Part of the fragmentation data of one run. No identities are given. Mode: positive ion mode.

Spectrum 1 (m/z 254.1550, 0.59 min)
113.0039:13%
125.0694:10%
142.8473:10%
155.0443:12%
155.9762:6%
166.0821:8%
167.1189:21%
169.9264:6%
194.1288:33%
195.1129:100%
196.1153:42%
215.0445:12%
229.9406:8%
237.1403:25%

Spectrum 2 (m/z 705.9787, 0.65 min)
193.1281:6%
310.9323:8%
353.4332:10%
386.8050:8%
435.0219:13%
501.8029:7%
569.1633:13%
577.0115:10%
595.0095:10%
602.0152:16%
611.8797:7%
623.0140:6%
644.0153:100%
705.9783:36%

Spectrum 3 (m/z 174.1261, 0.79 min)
112.9756:31%
118.9844:20%
129.0211:17%
138.0491:22%
139.1018:20%
154.9908:29%
155.0421:27%
168.0520:19%
174.1230:100%

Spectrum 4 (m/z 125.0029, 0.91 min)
84.9598:100%
93.0368:5%
102.9690:27%

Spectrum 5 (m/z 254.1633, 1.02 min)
125.0725:9%
167.1180:18%
194.1294:11%
195.1133:82%
196.1173:12%
237.1383:5%
254.1609:100%

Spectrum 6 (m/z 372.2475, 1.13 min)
118.0855:41%
125.9877:5%
149.1366:7%
167.1251:5%
195.1098:16%
196.1070:6%
249.1168:6%
254.1024:8%
254.1620:100%
255.1717:20%
327.2386:6%
331.8940:6%
346.1132:7%
349.0085:6%

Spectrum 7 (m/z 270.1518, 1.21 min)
116.0718:6%
135.8687:6%
135.9706:7%
156.0726:6%
165.1022:7%
166.0850:8%
181.9296:6%
193.0744:7%
207.1290:7%
235.1104:11%
242.1214:6%
247.0185:6%
252.1475:47%
270.1547:100%

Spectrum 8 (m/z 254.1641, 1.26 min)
125.0701:3%
167.1192:11%
194.1285:5%
195.1130:66%
196.1179:8%
254.1615:100%

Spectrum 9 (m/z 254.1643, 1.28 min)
125.0713:7%
167.1188:12%
194.1288:7%
195.1135:75%
196.1161:8%
254.1615:100%

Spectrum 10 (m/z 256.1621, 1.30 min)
84.9579:4%
125.0768:5%
126.0681:11%
146.0943:6%
154.0733:5%
167.1207:30%
168.1156:5%
194.1302:5%
195.1139:69%
196.1154:100%
197.1190:8%
212.1360:8%
238.1277:7%
254.1608:70%

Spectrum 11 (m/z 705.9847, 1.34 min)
84.9102:8%
86.0934:8%
309.9638:9%
498.7332:9%
499.9771:10%
535.9688:10%
597.5863:11%
602.0259:17%
603.0205:9%
622.0302:9%
644.0098:100%
645.0002:30%
659.0043:11%
705.9794:60%

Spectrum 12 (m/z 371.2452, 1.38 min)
118.0864:78%
136.9338:10%
140.9966:9%
147.0620:10%
168.1232:9%
195.1137:74%
196.0917:7%
254.1622:100%
255.1589:16%
282.9360:7%
311.0878:8%
318.9005:8%
341.2486:7%
360.2471:7%

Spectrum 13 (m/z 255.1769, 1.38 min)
125.0717:10%
167.1189:15%
194.1292:6%
195.1132:100%
196.1167:14%
237.1327:4%

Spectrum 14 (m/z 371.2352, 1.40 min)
110.1129:6%
118.0861:54%
195.1117:37%
237.1307:6%
254.1624:100%
255.1603:5%
255.9642:5%
267.0201:4%
276.8963:5%
277.9309:6%
317.9868:5%
336.9171:4%
371.2319:12%

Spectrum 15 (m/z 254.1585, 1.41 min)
125.0717:5%
167.1175:7%
194.1295:3%
195.1134:63%
196.1157:7%
237.1336:3%
254.1616:100%

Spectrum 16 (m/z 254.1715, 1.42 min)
125.0706:6%
167.1192:16%
194.1284:7%
195.1135:100%
196.1167:16%
237.1333:5%

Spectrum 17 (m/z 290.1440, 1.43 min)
169.0636:9%
174.9893:11%
185.0833:10%
186.0209:10%
214.8174:10%
224.0677:10%
226.8859:9%
229.1031:11%
252.9525:12%
265.0041:8%
271.0153:11%
272.1278:100%
273.1279:33%
290.1401:62%

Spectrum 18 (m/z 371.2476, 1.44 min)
118.0865:28%
119.0891:5%
135.1115:5%
145.0967:5%
160.9957:8%
195.1111:37%
224.0517:5%
234.9430:4%
251.0708:5%
254.1621:100%
256.1747:5%
325.0996:6%

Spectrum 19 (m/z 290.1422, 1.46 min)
167.0730:9%
181.0672:14%
197.0618:11%
199.0736:11%
201.0925:26%
211.1010:11%
213.0831:18%
228.1018:29%
230.8860:10%
255.1158:10%
272.1280:78%
273.1279:11%
279.9209:12%
290.1387:100%

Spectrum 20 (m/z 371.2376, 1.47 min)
118.0843:18%
119.0910:11%
129.0539:5%
195.1166:29%
249.0559:5%
254.1602:100%
257.1820:5%
325.1916:5%
371.2403:6%

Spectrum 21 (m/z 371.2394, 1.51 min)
118.0860:44%
153.0683:9%
173.0332:7%
195.1134:56%
196.1223:14%
254.1604:100%
255.1659:15%
258.9317:7%
260.2478:8%
304.9709:8%
348.0106:8%
349.0100:10%
369.3513:7%
371.2436:11%

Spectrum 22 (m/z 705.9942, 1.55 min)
86.0950:18%
250.9329:10%
313.9099:11%
570.9659:9%
582.0178:15%
586.7696:10%
601.9757:10%
602.0276:39%
643.3056:9%
644.0147:100%
644.9995:10%
685.9285:13%
697.9839:9%
705.9839:72%

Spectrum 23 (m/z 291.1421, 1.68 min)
89.9675:6%
141.1635:7%
151.0980:6%
159.0595:6%
217.9878:6%
228.1072:5%
228.2146:7%
240.1208:6%
254.1237:11%
272.0997:6%
272.1313:100%
273.1327:22%
286.9326:5%
291.1432:24%

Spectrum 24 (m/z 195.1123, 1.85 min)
116.0015:6%
125.0684:6%
148.9745:5%
155.9760:5%
167.1018:4%
167.1175:7%
171.9698:10%
177.1113:5%
178.0857:4%
179.9894:4%
195.1140:100%

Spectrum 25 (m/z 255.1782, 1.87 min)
125.0714:8%
167.1176:15%
194.1280:8%
195.1133:100%
196.1163:12%
237.1353:5%

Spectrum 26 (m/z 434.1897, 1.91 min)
146.0243:7%
169.0986:17%
197.0438:8%
203.0630:11%
272.1415:10%
288.9164:17%
290.1681:8%
305.1038:8%
314.9907:9%
315.1183:10%
337.0635:9%
366.0989:8%
422.9786:16%
434.1892:100%

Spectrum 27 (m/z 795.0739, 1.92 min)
172.0000:6%
174.0545:17%
341.8711:7%
362.0157:7%
386.4710:7%
399.4151:9%
405.8438:8%
481.5398:7%
644.0099:100%
645.0163:19%
694.5765:10%
714.9906:7%
735.0517:8%
777.9121:7%

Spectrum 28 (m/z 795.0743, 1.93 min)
168.9349:7%
171.1014:14%
174.0540:24%
175.9683:8%
391.7806:5%
427.4164:5%
562.0782:5%
622.0168:9%
623.0223:6%
644.0161:100%
645.0272:17%
664.4454:11%
705.9659:7%
727.9047:6%

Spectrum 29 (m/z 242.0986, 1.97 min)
86.0698:9%
145.1012:7%
156.0874:10%
176.9619:7%
176.9867:8%
184.0938:9%
185.0948:5%
198.0878:6%
225.1344:6%
227.1049:8%
242.1017:100%

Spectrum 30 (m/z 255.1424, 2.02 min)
125.0713:7%
167.1170:11%
194.1253:5%
195.1129:100%
196.1170:19%
238.1184:61%
239.1243:5%

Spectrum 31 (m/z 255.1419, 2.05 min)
125.0728:6%
167.1172:17%
194.1308:7%
195.1123:100%
196.1159:10%
238.1176:72%
239.1196:5%

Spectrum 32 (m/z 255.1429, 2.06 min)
125.0716:8%
167.1177:11%
194.1305:6%
195.1144:100%
196.1156:12%
197.1169:4%
238.1191:90%
239.1239:12%

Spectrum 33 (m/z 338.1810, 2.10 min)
98.0594:8%
125.0606:7%
166.0962:11%
167.1179:15%
175.1629:13%
195.1102:100%
201.0451:11%
204.9338:10%
234.9742:7%
241.0043:9%
256.0044:7%
310.9164:12%
333.0257:8%
338.1827:84%

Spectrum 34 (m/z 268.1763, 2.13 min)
110.0651:8%
167.0094:8%
175.0442:8%
194.8702:8%
195.1108:41%
196.1174:15%
209.1001:10%
216.9327:8%
226.0191:8%
246.9686:8%
248.9175:8%
249.0511:9%
251.1255:9%
268.1784:100%

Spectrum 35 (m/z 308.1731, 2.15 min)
116.8581:9%
146.0586:6%
149.1067:85%
150.1113:12%
174.0922:8%
176.0636:9%
195.1135:12%
249.1931:9%
271.1652:9%
288.1690:12%
289.1832:11%
306.1478:8%
306.1819:100%
308.1742:54%

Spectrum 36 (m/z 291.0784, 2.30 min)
95.0443:9%
144.1021:8%
154.8213:9%
155.0490:9%
170.9983:10%
177.0403:12%
191.0078:12%
203.1098:10%
219.0337:8%
222.0163:10%
239.0896:11%
265.1004:10%
289.0888:100%
291.0807:52%

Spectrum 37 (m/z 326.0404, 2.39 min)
110.0766:8%
133.0860:10%
149.0263:9%
188.0111:15%
246.0454:19%
252.0847:8%
258.0641:9%
261.0298:26%
265.0229:8%
265.9980:10%
269.0222:9%
279.9900:17%
308.0233:31%
326.0405:100%

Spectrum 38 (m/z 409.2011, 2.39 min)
101.0589:56%
117.0521:56%
148.0502:50%
178.0917:97%
189.0263:69%
258.0410:64%
286.9949:53%
313.1581:83%
353.1443:100%
359.1257:97%
360.2561:64%
365.0638:67%
386.1023:89%
407.0090:72%

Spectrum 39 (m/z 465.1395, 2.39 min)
166.1161:8%
177.0552:10%
205.0080:8%
205.1924:9%
228.9703:10%
248.0954:8%
253.0013:7%
286.9660:7%
327.0334:7%
333.0003:8%
365.0907:9%
383.2637:7%
449.1785:8%
465.1401:100%

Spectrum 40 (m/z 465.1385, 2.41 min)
203.0203:9%
219.0540:7%
229.1954:7%
239.9713:8%
270.1309:9%
276.0294:8%
307.0562:9%
340.0939:7%
373.1021:7%
375.0346:10%
383.0643:8%
392.0079:9%
420.1779:9%
465.1345:100%

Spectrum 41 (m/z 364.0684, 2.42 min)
113.0165:9%
125.0684:7%
145.0121:7%
155.0395:93%
157.0568:8%
169.0873:7%
175.0285:7%
182.0788:7%
189.0264:50%
215.0463:10%
313.1046:11%
321.1259:10%
345.1621:8%
364.0701:100%

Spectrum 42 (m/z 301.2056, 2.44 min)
89.0598:24%
133.0858:28%
177.1125:12%
283.1756:100%
284.1786:13%

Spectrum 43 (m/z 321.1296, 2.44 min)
261.1302:7%
319.1374:100%
321.1328:16%

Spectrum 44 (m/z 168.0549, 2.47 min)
84.9634:4%
95.0267:3%
100.9937:4%
107.0203:4%
117.0404:3%
124.0919:3%
135.0443:6%
139.0532:18%
142.9827:3%
143.9965:3%
144.9665:4%
148.0565:7%
151.0922:3%
168.0547:100%

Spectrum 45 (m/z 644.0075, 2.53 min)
201.1521:9%
281.9427:7%
329.0730:8%
347.9147:7%
407.0704:8%
457.1849:7%
497.9904:8%
506.1487:8%
521.9155:7%
574.0750:7%
601.8947:9%
602.0200:12%
640.9925:19%
644.0069:100%

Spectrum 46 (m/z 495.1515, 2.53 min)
239.0890:11%
244.9271:8%
258.2247:8%
266.0926:9%
299.8964:8%
313.0732:8%
372.8460:9%
375.2208:12%
405.1795:8%
408.9081:10%
411.0591:13%
475.1614:12%
493.1974:10%
495.1475:100%

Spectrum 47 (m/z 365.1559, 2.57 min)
168.0478:2%
189.0313:3%
198.0682:3%
227.0643:3%
242.0208:2%
263.1367:3%
288.1201:3%
304.1626:4%
304.9898:3%
311.2035:2%
325.0341:2%
345.0868:4%
363.1618:36%
365.1567:100%

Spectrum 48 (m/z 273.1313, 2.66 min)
96.0847:6%
109.0993:6%
114.0424:7%
143.0268:5%
156.0087:11%
166.9956:6%
187.0967:7%
220.9681:6%
236.9405:6%
243.0536:9%
243.1050:5%
251.0890:5%
271.1641:8%
273.1320:100%

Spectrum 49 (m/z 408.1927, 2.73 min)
349.1833:53%
350.1864:8%
408.1924:100%

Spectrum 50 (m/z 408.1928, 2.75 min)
349.1828:45%
350.1866:14%
408.1931:100%

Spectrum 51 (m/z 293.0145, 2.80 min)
95.0720:6%
121.0669:4%
179.0055:5%
184.0948:4%
191.0826:4%
193.1385:5%
201.0181:4%
203.1094:4%
206.1442:5%
231.0247:5%
243.9094:6%
248.1062:6%
272.0503:7%
293.0146:100%

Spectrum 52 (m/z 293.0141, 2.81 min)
192.1149:8%
193.1393:9%
199.0934:7%
200.0684:10%
201.0242:9%
202.1044:11%
206.0191:7%
223.1355:11%
236.1067:9%
271.0319:9%
275.1272:8%
290.0375:8%
291.1296:8%
293.0139:100%

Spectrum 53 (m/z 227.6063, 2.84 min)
126.0462:7%
143.0002:7%
145.0184:15%
161.0663:26%
161.1076:11%
163.0259:12%
169.1143:6%
181.0346:17%
183.0779:43%
189.0448:23%
190.0495:8%
205.0911:100%
206.0930:11%
207.0530:36%

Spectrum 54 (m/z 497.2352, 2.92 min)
193.0499:1%
249.1606:2%
253.0316:2%
302.0327:1%
309.0450:1%
311.0689:1%
453.5426:2%
456.9971:1%
477.0558:2%
483.9074:2%
494.7476:2%
495.2399:17%
495.3030:1%
497.2363:100%

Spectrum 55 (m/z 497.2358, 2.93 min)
201.1094:1%
210.1305:2%
220.1285:1%
269.9437:1%
315.6636:1%
325.9929:1%
357.1007:1%
393.2189:2%
394.2609:1%
401.2140:1%
437.2357:3%
495.2448:18%
495.6570:1%
497.2343:100%

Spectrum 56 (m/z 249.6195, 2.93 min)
89.0612:13%
139.0516:14%
145.0158:42%
149.0227:7%
161.0642:10%
163.0284:22%
183.0777:17%
189.0433:14%
205.0951:45%
207.0556:35%
218.1002:21%
227.1044:100%
228.1069:9%
233.0722:39%

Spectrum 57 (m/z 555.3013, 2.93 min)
186.1279:4%
214.1440:3%
224.0508:4%
241.1245:3%
249.1175:16%
268.0818:4%
293.0136:5%
406.9762:4%
445.0510:4%
459.2761:5%
460.2809:7%
535.2515:5%
536.2581:5%
555.2986:100%

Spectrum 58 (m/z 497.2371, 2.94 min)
437.2336:12%
495.2414:100%
497.2400:15%

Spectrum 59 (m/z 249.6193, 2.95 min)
139.0513:12%
145.0180:23%
161.0589:21%
163.0289:18%
183.0800:53%
189.0465:30%
191.0690:6%
196.0882:10%
205.0938:29%
207.0552:22%
208.0864:7%
215.9112:11%
227.1045:100%
233.0710:44%

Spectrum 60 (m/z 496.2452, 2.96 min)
437.2370:43%
438.2372:6%
496.2452:100%

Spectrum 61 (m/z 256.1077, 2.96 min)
138.0306:8%
139.0521:12%
160.0448:8%
161.0672:33%
165.0881:9%
183.0784:28%
196.0857:17%
203.0695:9%
205.0894:17%
207.0581:9%
212.1431:12%
225.0821:8%
234.0536:12%
256.1058:100%

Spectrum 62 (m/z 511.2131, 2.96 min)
86.0969:5%
277.0914:7%
413.2879:5%
451.2137:22%
452.2268:5%
463.2235:4%
509.2199:100%
511.2175:49%

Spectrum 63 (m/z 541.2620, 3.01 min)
195.1189:1%
317.0789:1%
324.1540:1%
345.1390:1%
383.1917:1%
455.2097:1%
503.3572:1%
522.1776:1%
523.1984:1%
538.3189:1%
539.1304:1%
539.2103:1%
539.2643:12%
541.2621:100%

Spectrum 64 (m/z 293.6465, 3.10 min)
139.0515:25%
145.0148:33%
161.0655:39%
163.0255:28%
189.0446:71%
196.0907:27%
207.0550:52%
227.1057:22%
233.0703:56%
240.1098:22%
249.1157:43%
251.0775:35%
271.1315:100%
277.0972:71%

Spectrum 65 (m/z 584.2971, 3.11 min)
525.2884:54%
526.2906:13%
527.2998:4%
584.2987:100%

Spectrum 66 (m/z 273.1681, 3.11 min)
89.0611:10%
102.0647:3%
105.0744:7%
129.0899:7%
133.0790:5%
149.0942:3%
155.1028:6%
178.9917:4%
188.9628:4%
230.1382:3%
240.1928:6%
251.0895:5%
266.0907:4%
273.1678:100%

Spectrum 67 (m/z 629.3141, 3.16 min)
133.0860:1%
231.1455:1%
241.1039:1%
246.7676:1%
318.1161:1%
318.1586:1%
347.1608:1%
439.6719:2%
477.1646:1%
569.3088:3%
570.3074:2%
583.2947:1%
627.3205:11%
629.3158:100%

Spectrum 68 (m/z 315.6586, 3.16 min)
89.0601:11%
144.0779:9%
145.0191:12%
163.0275:9%
189.0452:24%
207.0592:10%
218.1024:14%
233.0701:16%
240.1105:13%
251.0807:13%
271.1293:9%
277.0969:18%
293.1426:28%
315.6603:100%

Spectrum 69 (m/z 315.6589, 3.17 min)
89.0586:20%
133.0817:10%
144.0733:11%
145.0176:11%
163.0260:11%
166.0892:18%
189.0431:20%
207.0544:13%
233.0686:12%
251.0805:21%
271.1299:17%
277.1043:13%
293.1464:41%
315.6576:100%

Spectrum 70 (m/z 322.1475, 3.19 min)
89.0601:25%
124.0774:20%
125.0343:11%
159.0443:11%
160.0453:12%
161.0601:12%
203.0724:28%
205.0163:19%
218.1158:17%
247.1189:14%
249.0418:15%
293.1497:11%
320.1667:15%
322.1470:100%

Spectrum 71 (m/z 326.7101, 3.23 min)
80.0546:36%
89.0597:100%
102.0688:27%
109.0621:10%
133.0843:69%
144.0752:22%
155.1000:30%
164.0679:13%
168.1095:14%
177.1129:68%
182.0774:31%
188.1018:14%
221.1424:11%
232.1299:12%

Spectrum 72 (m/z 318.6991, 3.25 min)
80.0541:5%
89.0602:100%
90.0621:12%
102.0682:21%
111.0723:5%
124.0806:14%
133.0867:64%
146.0925:6%
150.0927:8%
155.0975:25%
168.1069:6%
177.1122:30%
196.0971:13%
199.1253:9%

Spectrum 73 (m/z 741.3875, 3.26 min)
89.0591:2%
133.0875:4%
153.1073:2%
197.0574:2%
208.1313:2%
273.1051:2%
301.3521:2%
311.0526:2%
361.6739:2%
592.6176:2%
720.3578:2%
738.4217:2%
739.4243:2%
741.3857:100%

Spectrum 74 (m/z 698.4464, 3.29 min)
89.0595:24%
133.0857:26%
177.1119:8%
679.4118:28%
680.4109:7%
696.4368:100%
698.4376:9%

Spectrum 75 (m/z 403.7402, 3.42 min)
89.0598:100%
133.0854:92%
144.0766:50%
166.0909:56%
177.1129:35%
188.1027:42%
210.1189:18%
221.1377:15%
232.1314:21%
254.1440:25%
384.2355:18%
384.7381:22%
395.2279:69%
395.7304:22%

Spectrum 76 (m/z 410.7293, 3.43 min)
87.0460:15%
89.0587:100%
103.0376:67%
133.0851:46%
144.0774:19%
177.1127:25%
188.1048:20%
195.0953:23%
217.1024:15%
221.1465:16%
275.1050:15%
284.1362:15%
340.2109:23%
402.2228:15%

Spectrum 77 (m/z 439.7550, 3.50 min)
89.0595:100%
90.0626:12%
102.0689:7%
133.0856:70%
134.0894:8%
144.0771:31%
166.0915:33%
175.0982:8%
177.1131:33%
188.1035:33%
210.1176:22%
221.1378:18%
232.1304:12%
254.1445:7%

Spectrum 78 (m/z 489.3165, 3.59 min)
89.0598:100%
133.0853:100%
144.0774:28%
166.0895:27%
177.1141:54%
188.1049:30%
210.1168:28%
221.1382:28%
232.1303:27%
254.1413:22%
472.2918:24%
480.8002:26%
483.2805:61%
483.7790:20%

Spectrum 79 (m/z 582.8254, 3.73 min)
89.0599:21%
133.0868:23%
144.0773:10%
166.0921:10%
177.1130:12%
193.0500:9%
210.1160:7%
232.1303:8%
571.3328:26%
571.8318:12%
579.8433:32%
580.3473:16%
580.8468:8%
582.8256:100%

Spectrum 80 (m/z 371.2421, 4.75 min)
80.0544:3%
153.0861:4%
159.0140:4%
193.1217:4%
237.1577:5%
243.1749:4%
306.8878:5%
337.2292:5%
348.0051:4%
349.0063:5%
355.2108:5%
355.2682:16%
369.1814:9%
371.2424:100%

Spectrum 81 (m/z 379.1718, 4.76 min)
121.1025:83%
122.1059:9%
139.1073:7%
142.0786:7%
177.1286:27%
191.1400:7%
193.0120:7%
237.1507:41%
259.1241:11%
301.1606:46%
302.1643:8%
319.1534:26%
320.1490:11%
379.1740:100%

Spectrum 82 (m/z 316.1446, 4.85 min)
121.0275:7%
121.0873:7%
123.1239:7%
124.0735:14%
125.0724:8%
169.0766:9%
180.1013:100%
181.1137:12%
196.0650:12%
222.0475:9%
230.0492:8%
240.0514:14%
301.1474:15%
303.1775:20%

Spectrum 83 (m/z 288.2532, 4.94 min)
100.1100:6%
118.1232:5%
120.0664:6%
140.0091:5%
165.1322:5%
171.9881:5%
175.1469:6%
184.1554:6%
210.7645:6%
233.1564:6%
251.1977:9%
264.1589:7%
270.2369:7%
288.2550:100%

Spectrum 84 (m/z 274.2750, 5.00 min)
147.0640:8%
147.1136:7%
176.1066:6%
198.0177:10%
201.0202:7%
227.2555:7%
250.8994:12%
256.2739:15%
257.1176:6%
257.2623:4%
274.2761:100%

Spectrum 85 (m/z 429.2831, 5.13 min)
107.0715:4%
117.0550:3%
165.0978:4%
167.0756:4%
176.1534:4%
215.1014:3%
277.0091:4%
373.1381:4%
387.2298:4%
411.3150:4%
412.2852:3%
417.4472:3%
427.2148:5%
429.2847:100%

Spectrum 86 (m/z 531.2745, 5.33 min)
89.0579:6%
117.0720:5%
118.0872:17%
119.0860:100%
133.0649:18%
263.1274:6%
397.1998:5%
415.2029:6%
531.2736:12%

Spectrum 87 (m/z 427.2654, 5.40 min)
85.0650:6%
255.2476:5%
285.1987:8%
285.2415:100%
286.2431:24%
287.2566:7%
365.2047:10%
366.2400:7%
375.0262:6%
383.1019:6%
408.2498:17%
409.2566:7%
425.2601:6%
427.2684:28%

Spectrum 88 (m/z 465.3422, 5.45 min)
99.0793:43%
100.0820:9%
115.0730:13%
157.1232:100%
197.0970:8%
265.2216:7%
273.2125:9%
291.2271:8%
359.7331:8%
379.1035:8%
414.3098:9%
423.2685:9%
431.1913:8%
463.3394:12%

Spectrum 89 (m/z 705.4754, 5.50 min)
89.0604:5%
133.0866:6%
215.1819:6%
221.1594:4%
247.1712:7%
337.2527:11%
339.2671:6%
340.2754:4%
355.2610:23%
357.2801:100%
358.2838:31%
373.2754:16%
374.2825:6%
375.2899:8%

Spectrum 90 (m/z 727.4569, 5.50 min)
89.0593:9%
133.0839:8%
177.1132:8%
337.1082:6%
357.2829:14%
413.2652:77%
414.2690:15%
415.2830:100%
416.2842:45%
433.2974:27%
434.2955:8%
665.3015:7%
667.3072:7%
725.3364:15%

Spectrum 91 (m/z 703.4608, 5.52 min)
211.1476:5%
213.1637:6%
229.1586:6%
247.1706:4%
319.2419:5%
337.2526:34%
338.2579:11%
355.2625:100%
356.2687:22%
357.2793:43%
358.2797:7%
373.2748:84%
374.2759:22%
375.2873:6%

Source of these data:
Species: Homo sapiens
MS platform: maXis impact HD
Study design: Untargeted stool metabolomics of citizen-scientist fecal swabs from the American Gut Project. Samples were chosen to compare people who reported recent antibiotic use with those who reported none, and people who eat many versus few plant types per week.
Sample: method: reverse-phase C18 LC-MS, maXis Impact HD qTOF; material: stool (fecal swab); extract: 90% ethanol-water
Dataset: American Gut Phase 1 - Metabolomics
